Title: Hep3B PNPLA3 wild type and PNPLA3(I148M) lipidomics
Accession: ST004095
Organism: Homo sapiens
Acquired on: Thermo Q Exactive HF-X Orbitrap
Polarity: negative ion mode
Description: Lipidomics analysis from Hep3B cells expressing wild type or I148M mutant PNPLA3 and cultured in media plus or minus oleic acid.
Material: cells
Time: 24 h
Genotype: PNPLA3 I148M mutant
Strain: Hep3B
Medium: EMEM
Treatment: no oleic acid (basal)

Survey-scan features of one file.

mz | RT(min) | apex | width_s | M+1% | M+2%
593.406 | 7.29 | 1.3e5 | 8 | 35 | -
661.394 | 7.30 | 4.6e4 | 7 | 32 | -
661.439 | 7.35 | 6.6e4 | 8 | 40 | -
691.503 | 7.38 | 7.0e4 | 13 | - | -
899.529 | 7.38 | 3.8e4 | 16 | 49 | -
765.472 | 7.41 | 1.9e5 | 6 | 55 | 17
871.185 | 7.42 | 4.1e4 | 6 | - | -
872.185 | 7.42 | 4.1e4 | 6 | 78 | -
773.642 | 7.44 | 4.2e4 | 24 | - | -
212.910 | 7.47 | 1.9e5 | 179 | - | -
841.628 | 7.48 | 9.4e4 | 19 | 50 | -
795.635 | 7.48 | 7.7e4 | 13 | - | -
1001.478 | 7.48 | 7.6e4 | 6 | 58 | -
840.621 | 7.48 | 7.6e4 | 18 | - | -
933.490 | 7.50 | 1.6e5 | 7 | 45 | -
214.433 | 7.50 | 5.5e4 | 6 | - | -
691.456 | 7.51 | 6.0e4 | 7 | 61 | -
816.540 | 7.55 | 7.0e4 | 9 | 49 | -
853.488 | 7.55 | 6.0e4 | 6 | 54 | -
766.524 | 7.56 | 5.9e4 | 8 | 44 | -
840.540 | 7.56 | 4.5e4 | 27 | - | -
429.337 | 7.58 | 5.3e4 | 8 | - | -
650.440 | 7.59 | 1.9e5 | 13 | 36 | 13
859.475 | 7.59 | 4.6e4 | 8 | 63 | -
506.361 | 7.61 | 5.8e4 | 9 | - | -
717.519 | 7.62 | 2.3e5 | 11 | 37 | 12
858.549 | 7.65 | 6.6e4 | 14 | - | -
694.467 | 7.68 | 1.4e5 | 15 | 41 | -
717.472 | 7.72 | 1.7e5 | 14 | 52 | 12
624.425 | 7.72 | 7.4e4 | 12 | - | -
841.503 | 7.75 | 1.8e5 | 6 | 59 | -
901.545 | 7.85 | 5.8e4 | 6 | 53 | -
867.518 | 7.87 | 2.5e5 | 7 | 53 | 16
820.514 | 7.90 | 4.3e4 | 29 | - | -
843.518 | 7.93 | 1.9e5 | 7 | 63 | 19
917.540 | 7.98 | 3.8e4 | 6 | 48 | -
879.503 | 8.10 | 8.7e4 | 7 | 51 | -
819.510 | 8.10 | 8.3e4 | 25 | - | -
782.534 | 8.11 | 5.9e4 | 7 | 39 | -
705.519 | 8.16 | 1.4e5 | 12 | 44 | 12
